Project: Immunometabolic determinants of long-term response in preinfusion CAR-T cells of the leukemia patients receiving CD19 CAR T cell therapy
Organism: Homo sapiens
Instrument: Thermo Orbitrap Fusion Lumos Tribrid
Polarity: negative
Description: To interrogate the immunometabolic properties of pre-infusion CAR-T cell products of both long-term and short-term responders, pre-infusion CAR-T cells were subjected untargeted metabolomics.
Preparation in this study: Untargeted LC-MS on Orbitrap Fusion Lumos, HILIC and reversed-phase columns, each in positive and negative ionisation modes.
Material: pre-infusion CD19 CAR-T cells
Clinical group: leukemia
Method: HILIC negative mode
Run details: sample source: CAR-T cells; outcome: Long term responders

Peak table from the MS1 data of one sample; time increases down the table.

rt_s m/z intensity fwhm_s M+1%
5 258.9578 5.8e4 12 -
5 297.2434 5.8e4 51 -
5 316.9820 5.6e4 12 -
5 243.9167 5.4e4 18 -
5 236.9712 5.3e4 14 -
5 97.0295 5.2e4 23 -
5 202.1216 5.0e4 6 -
5 110.0248 4.7e4 35 -
5 120.0166 4.3e4 39 -
5 71.0138 4.3e4 8 -
5 138.9875 4.1e4 47 -
5 185.0570 3.7e4 3 -
5 198.9908 3.5e4 17 -
5 140.9943 3.2e4 9 -
5 197.9938 3.2e4 43 -
5 255.1971 2.7e4 4 -
5 164.0354 2.7e4 11 -
5 206.1548 2.7e4 28 -
5 95.0251 2.5e5 5 -
5 157.0871 1.3e5 54 -
5 109.9997 1.1e5 14 -
5 124.0040 1.1e5 5 -
5 103.0401 9.8e4 53 -
5 118.0299 7.7e4 5 -
5 195.9061 7.5e4 21 -
5 202.0457 7.2e4 7 -
5 157.0507 7.1e4 52 -
5 141.0557 4.9e4 37 -
5 164.0214 4.6e4 13 -
5 142.9441 4.5e4 50 -
5 272.8831 4.4e4 10 -
5 149.0609 3.9e4 25 -
5 94.0298 3.6e4 51 -
5 97.0659 3.4e4 52 -
5 277.1839 3.4e4 51 -
5 125.0608 3.0e4 18 -
5 169.0508 2.7e4 19 -
6 89.0244 2.9e5 4 -
6 127.0037 5.7e4 14 -
6 130.9574 5.3e4 46 -
6 143.0462 4.8e4 50 -
6 139.0400 3.9e4 28 -
6 140.9861 3.0e4 8 -
6 88.0040 2.7e5 51 -
6 111.0201 2.5e5 9 -
6 127.0150 1.9e5 28 -
6 112.9901 1.2e5 6 -
6 141.0306 9.9e4 33 -
6 126.9050 7.3e4 54 -
6 166.0509 6.1e4 21 -
6 134.8654 5.7e4 26 -
6 173.0041 5.0e4 44 -
6 178.2922 4.1e4 8 -
6 293.0028 3.0e4 50 -
7 103.0150 2.2e5 15 -
7 99.0088 2.2e5 31 -
7 83.0251 1.7e5 50 -
7 117.0193 1.3e5 54 -
7 123.0088 5.8e4 32 -
7 151.0402 5.2e4 42 -
7 314.9280 4.2e4 32 -
7 133.0506 4.2e4 35 -
7 97.0407 3.9e4 52 -
7 187.0610 3.7e4 46 -
7 143.0097 3.0e4 7 -
8 143.0714 2.1e5 16 -
8 135.0452 1.9e5 15 -
8 115.0149 8.2e4 29 -
8 116.9239 7.0e4 19 -
8 105.0379 4.7e4 19 -
8 94.0047 4.2e4 38 -
8 110.0361 3.8e4 28 -
8 208.9347 3.4e4 18 -
8 124.0040 1.1e5 16 -
8 170.0825 2.9e4 6 -
9 179.0381 2.8e5 53 -
9 95.0251 2.7e5 24 -
9 138.0196 1.8e5 52 -
9 122.0329 1.4e5 30 -
9 127.0401 9.6e4 43 -
9 138.9405 6.4e4 3 -
9 173.9575 5.1e4 50 -
9 157.0256 3.6e4 43 -
9 142.0145 3.4e4 21 -
9 300.9679 2.8e4 10 -
9 113.0244 1.4e5 42 -
9 117.0557 1.1e5 43 -
9 149.0244 8.2e4 20 -
9 99.0452 6.8e4 54 -
9 112.0405 5.3e4 45 -
9 199.0362 4.6e4 29 -
9 98.9756 4.2e4 28 -
9 83.0139 2.7e4 13 -
10 409.1082 4.0e4 2 -
10 163.0401 3.8e4 15 -
10 74.0247 3.6e4 32 -
10 92.9281 3.5e4 36 -
10 150.1012 3.4e4 27 -
11 297.9589 4.1e4 25 -
11 162.0421 3.9e4 39 -
11 156.0051 3.3e4 51 -
11 287.9791 9.0e4 12 -
11 120.0568 8.6e4 39 -
11 243.8993 5.5e4 21 -
11 112.9811 5.0e4 6 -
11 169.0870 4.7e4 52 -
11 174.9546 4.3e4 29 -
11 293.8909 2.9e4 29 -
12 202.4729 8.0e4 4 -
12 198.9546 5.0e4 39 -
12 183.1026 3.7e4 51 -
12 131.0714 5.9e4 51 -
12 157.0620 3.1e4 46 -
13 154.9474 1.3e5 53 -
13 292.9457 9.7e4 44 -
13 136.9912 6.5e4 53 -
13 116.9249 5.2e4 9 -
13 139.9381 2.2e5 16 -
13 115.0513 4.4e4 38 -
14 129.0194 1.6e5 39 -
14 113.9943 1.3e5 6 -
14 312.8228 8.1e4 51 -
14 143.0353 5.7e4 35 -
14 178.2920 5.6e4 4 -
14 121.9441 5.2e4 36 -
14 432.9536 3.7e4 46 -
14 275.0358 3.7e4 44 -
14 83.0502 3.6e4 43 -
14 119.0251 3.6e4 51 -
14 178.9838 3.2e4 44 -
14 179.9102 2.8e4 27 -
14 102.0098 1.3e5 47 -
14 119.9470 1.2e5 44 -
14 155.0714 6.8e4 52 -
14 202.0498 5.6e4 4 -
15 123.9021 2.8e5 41 -
15 158.9119 1.5e5 53 -
15 173.0819 4.5e4 51 -
15 153.8686 9.8e4 44 -
15 112.9914 8.0e4 3 -
15 201.0772 3.0e4 50 -
16 92.9749 2.8e5 34 -
16 116.9339 2.7e5 12 -
16 261.8923 3.1e4 30 -
16 118.9653 2.9e4 49 -
17 202.0385 4.4e4 4 -
17 254.9611 3.8e4 43 -
18 114.0026 2.7e4 15 -
18 94.9807 2.9e5 8 -
18 186.9335 9.1e4 44 -
18 215.8767 6.2e4 38 -
18 116.9724 4.9e4 44 -
18 197.0818 2.9e4 6 -
18 154.0509 2.9e4 13 -
19 113.9943 1.5e5 6 -
19 160.8420 3.9e4 36 -
19 112.9900 1.4e5 7 -
19 177.9032 8.9e4 35 -
19 135.9480 6.0e4 5 -
20 158.9460 8.5e4 19 -
20 288.0016 5.2e4 4 -
20 158.9425 4.8e4 3 -
20 117.9325 3.1e4 17 -
20 118.9269 2.0e5 5 -
20 112.9890 1.4e5 5 -
20 189.8580 6.3e4 35 -
21 112.9821 5.3e4 11 -
21 208.9308 2.9e4 11 -
21 114.0197 2.4e5 11 -
21 184.9380 2.2e5 44 -
21 143.9914 1.1e5 46 -
21 187.8612 1.1e5 34 -
21 215.9598 8.1e4 27 -
21 372.9718 7.3e4 43 -
21 315.8333 5.8e4 27 -
21 290.9970 4.2e4 42 -
21 317.8303 4.0e4 26 -
21 241.8986 3.3e4 35 -
21 221.8419 3.3e4 22 -
22 232.9753 3.2e5 30 -
22 143.0713 1.9e5 17 11
22 213.8796 1.6e5 38 -
22 135.9500 5.8e4 6 -
22 264.9400 4.8e4 49 -
22 288.0183 4.3e4 17 -
22 142.0202 3.1e4 43 -
22 115.0037 2.1e5 18 -
22 255.8221 2.0e5 29 -
22 257.8190 2.0e5 36 -
22 156.0014 7.2e4 53 -
22 155.8658 6.3e4 46 -
22 112.9813 5.7e4 5 -
22 219.8454 3.8e4 27 -
22 203.9728 3.7e4 46 -
22 130.0510 3.0e4 35 -
23 268.9421 1.3e5 27 -
23 125.9000 1.2e5 50 -
23 122.0248 7.9e4 53 -
23 94.9719 1.0e5 51 -
23 259.8160 6.7e4 31 -
